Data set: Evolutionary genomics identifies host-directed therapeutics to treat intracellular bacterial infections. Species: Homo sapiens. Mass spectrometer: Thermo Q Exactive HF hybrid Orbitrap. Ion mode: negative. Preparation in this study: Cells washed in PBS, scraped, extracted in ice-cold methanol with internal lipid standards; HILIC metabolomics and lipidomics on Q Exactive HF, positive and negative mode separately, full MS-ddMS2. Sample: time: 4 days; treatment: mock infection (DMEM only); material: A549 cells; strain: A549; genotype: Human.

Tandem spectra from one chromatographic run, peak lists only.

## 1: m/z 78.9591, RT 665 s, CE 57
m/e | intensity
75.797 | 1.4
78.959 | 100.0

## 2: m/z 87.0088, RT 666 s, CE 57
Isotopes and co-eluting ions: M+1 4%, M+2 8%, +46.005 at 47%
m/e | intensity
77.809 | 44.4
87.009 | 100.0

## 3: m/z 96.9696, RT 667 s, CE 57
m/e | intensity
78.959 | 100.0
96.970 | 12.6

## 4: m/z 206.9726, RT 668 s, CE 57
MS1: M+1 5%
m/e | intensity
50.070 | 8.8
75.003 | 37.7
78.959 | 26.0
118.993 | 53.1
127.888 | 9.3
162.983 | 100.0
206.973 | 48.0

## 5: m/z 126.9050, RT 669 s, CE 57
m/e | intensity
57.812 | 1.0
126.905 | 100.0

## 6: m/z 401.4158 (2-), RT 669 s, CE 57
m/e | intensity
78.959 | 53.6
99.630 | 5.8
107.036 | 10.9
119.690 | 6.4
134.047 | 100.0
382.751 | 20.8
385.774 | 5.5
431.076 | 6.6
478.771 | 11.8
496.783 | 8.0
506.296 | 6.2
630.022 | 8.6
790.050 | 7.0

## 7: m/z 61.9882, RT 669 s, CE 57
m/e | intensity
61.988 | 100.0

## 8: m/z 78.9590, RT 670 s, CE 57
m/e | intensity
78.959 | 100.0

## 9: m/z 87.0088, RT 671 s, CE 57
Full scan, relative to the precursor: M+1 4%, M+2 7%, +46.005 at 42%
m/e | intensity
50.987 | 59.8
51.002 | 57.7
72.020 | 58.2
72.893 | 58.4
82.074 | 59.4
87.009 | 100.0

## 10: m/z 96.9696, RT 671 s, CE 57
m/e | intensity
78.959 | 100.0
96.970 | 11.9

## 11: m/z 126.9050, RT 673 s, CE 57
m/e | intensity
68.059 | 0.7
83.988 | 0.7
126.905 | 100.0

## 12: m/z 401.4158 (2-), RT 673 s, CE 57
m/e | intensity
56.738 | 7.5
60.982 | 7.7
78.018 | 6.5
78.959 | 56.2
83.414 | 6.1
85.812 | 6.8
107.036 | 10.5
134.047 | 100.0
154.444 | 6.9
185.974 | 9.3
265.587 | 7.4
291.506 | 7.1
306.409 | 12.2
382.749 | 20.1
466.094 | 7.3
478.773 | 13.5
694.238 | 8.0

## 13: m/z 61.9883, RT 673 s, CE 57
m/e | intensity
61.988 | 100.0

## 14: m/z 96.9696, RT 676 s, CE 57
m/e | intensity
78.959 | 100.0
96.970 | 11.6

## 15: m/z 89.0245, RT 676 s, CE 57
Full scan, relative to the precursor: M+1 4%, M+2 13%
m/e | intensity
66.498 | 3.4
89.024 | 100.0

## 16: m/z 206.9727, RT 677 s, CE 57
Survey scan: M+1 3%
m/e | intensity
75.003 | 49.8
78.959 | 13.4
94.993 | 7.7
118.993 | 86.4
127.168 | 7.7
162.983 | 100.0
206.973 | 48.0

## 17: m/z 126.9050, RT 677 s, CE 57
m/e | intensity
93.888 | 0.8
102.026 | 0.6
126.905 | 100.0

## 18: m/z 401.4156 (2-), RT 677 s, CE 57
m/e | intensity
58.906 | 9.9
60.417 | 9.6
64.092 | 8.1
78.959 | 74.3
107.037 | 15.9
134.047 | 100.0
134.835 | 9.8
147.898 | 8.9
201.322 | 10.1
355.637 | 10.2
367.357 | 10.3
382.754 | 21.0
478.773 | 10.0
488.852 | 8.4
496.785 | 10.1
527.933 | 8.8

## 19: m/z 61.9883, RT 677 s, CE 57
m/e | intensity
61.988 | 100.0

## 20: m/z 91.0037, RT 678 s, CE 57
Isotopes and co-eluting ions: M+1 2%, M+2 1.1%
m/e | intensity
52.771 | 100.0

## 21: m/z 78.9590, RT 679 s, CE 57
m/e | intensity
78.959 | 100.0

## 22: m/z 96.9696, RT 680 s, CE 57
m/e | intensity
78.959 | 100.0
96.970 | 11.9

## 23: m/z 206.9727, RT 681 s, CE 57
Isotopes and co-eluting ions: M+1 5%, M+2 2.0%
m/e | intensity
75.003 | 29.1
78.959 | 7.6
118.993 | 52.1
123.141 | 3.9
162.983 | 100.0
206.973 | 45.4

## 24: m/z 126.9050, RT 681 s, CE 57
m/e | intensity
57.019 | 0.7
99.913 | 0.7
126.905 | 100.0

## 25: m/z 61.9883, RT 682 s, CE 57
m/e | intensity
61.988 | 100.0

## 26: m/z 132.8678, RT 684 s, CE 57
m/e | intensity
59.355 | 5.6
59.383 | 5.3
69.780 | 5.0
71.014 | 7.9
71.561 | 5.7
85.625 | 6.0
110.665 | 5.2
115.004 | 7.7
132.868 | 100.0

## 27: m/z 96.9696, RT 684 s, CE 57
m/e | intensity
78.959 | 100.0
96.970 | 12.3

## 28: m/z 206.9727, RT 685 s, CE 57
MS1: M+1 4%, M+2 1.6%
m/e | intensity
75.003 | 29.0
78.959 | 6.7
94.993 | 6.0
118.993 | 59.0
162.983 | 100.0
206.972 | 39.6

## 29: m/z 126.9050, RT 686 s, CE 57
m/e | intensity
119.114 | 0.7
126.905 | 100.0

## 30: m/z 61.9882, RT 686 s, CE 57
m/e | intensity
61.988 | 100.0

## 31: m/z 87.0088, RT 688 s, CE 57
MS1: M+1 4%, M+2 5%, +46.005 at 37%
m/e | intensity
87.009 | 100.0

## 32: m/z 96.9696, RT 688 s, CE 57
m/e | intensity
78.959 | 100.0
96.970 | 11.4

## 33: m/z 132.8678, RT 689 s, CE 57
m/e | intensity
80.449 | 4.5
115.004 | 12.0
132.868 | 100.0

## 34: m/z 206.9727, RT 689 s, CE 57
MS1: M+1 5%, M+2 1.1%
m/e | intensity
65.996 | 3.6
75.003 | 27.0
78.959 | 6.9
83.000 | 3.2
94.993 | 4.3
118.993 | 71.0
144.181 | 3.7
162.983 | 100.0
206.972 | 44.9

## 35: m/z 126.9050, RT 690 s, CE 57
m/e | intensity
126.873 | 0.9
126.882 | 1.2
126.905 | 100.0
126.932 | 1.5

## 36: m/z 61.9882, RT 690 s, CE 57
m/e | intensity
61.988 | 100.0

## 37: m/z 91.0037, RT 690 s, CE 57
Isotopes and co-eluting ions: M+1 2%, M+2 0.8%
m/e | intensity
53.595 | 100.0

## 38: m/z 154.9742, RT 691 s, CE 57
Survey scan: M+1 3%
m/e | intensity
66.995 | 74.3
78.959 | 13.2
92.926 | 5.7
96.970 | 7.6
98.985 | 6.1
110.984 | 100.0
154.975 | 12.6

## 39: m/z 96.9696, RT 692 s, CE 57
m/e | intensity
78.959 | 100.0
96.970 | 12.1

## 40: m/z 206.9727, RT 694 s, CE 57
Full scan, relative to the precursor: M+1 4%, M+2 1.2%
m/e | intensity
75.003 | 33.0
78.959 | 4.4
94.993 | 5.9
118.993 | 70.9
162.983 | 100.0
187.158 | 3.2
206.972 | 39.7

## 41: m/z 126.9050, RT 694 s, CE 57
m/e | intensity
51.937 | 0.7
79.002 | 0.8
126.905 | 100.0

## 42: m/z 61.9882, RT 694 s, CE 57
m/e | intensity
61.988 | 100.0

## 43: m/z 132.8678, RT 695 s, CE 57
m/e | intensity
71.013 | 5.4
72.993 | 5.6
83.987 | 5.4
115.004 | 9.1
132.868 | 100.0

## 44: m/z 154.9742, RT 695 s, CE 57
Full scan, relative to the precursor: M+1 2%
m/e | intensity
65.937 | 3.6
66.994 | 61.8
78.959 | 7.8
96.970 | 5.5
110.984 | 100.0
154.974 | 23.6

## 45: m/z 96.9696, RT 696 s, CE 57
m/e | intensity
78.959 | 100.0
96.970 | 12.7

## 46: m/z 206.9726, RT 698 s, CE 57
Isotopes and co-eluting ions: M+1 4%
m/e | intensity
75.003 | 32.7
118.993 | 68.5
162.983 | 100.0
206.973 | 50.2

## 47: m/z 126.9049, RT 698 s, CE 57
m/e | intensity
71.925 | 0.7
84.993 | 0.6
116.047 | 0.8
126.905 | 100.0

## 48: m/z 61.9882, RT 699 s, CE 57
m/e | intensity
61.988 | 100.0

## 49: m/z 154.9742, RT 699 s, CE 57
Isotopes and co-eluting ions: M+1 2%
m/e | intensity
66.994 | 67.1
78.959 | 9.2
110.984 | 100.0
154.974 | 19.9

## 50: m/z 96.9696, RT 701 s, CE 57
m/e | intensity
78.959 | 100.0
96.970 | 13.2

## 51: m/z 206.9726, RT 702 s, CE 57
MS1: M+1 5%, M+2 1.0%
m/e | intensity
75.003 | 34.9
78.959 | 3.2
94.993 | 5.3
118.993 | 82.8
162.983 | 100.0
206.973 | 47.1
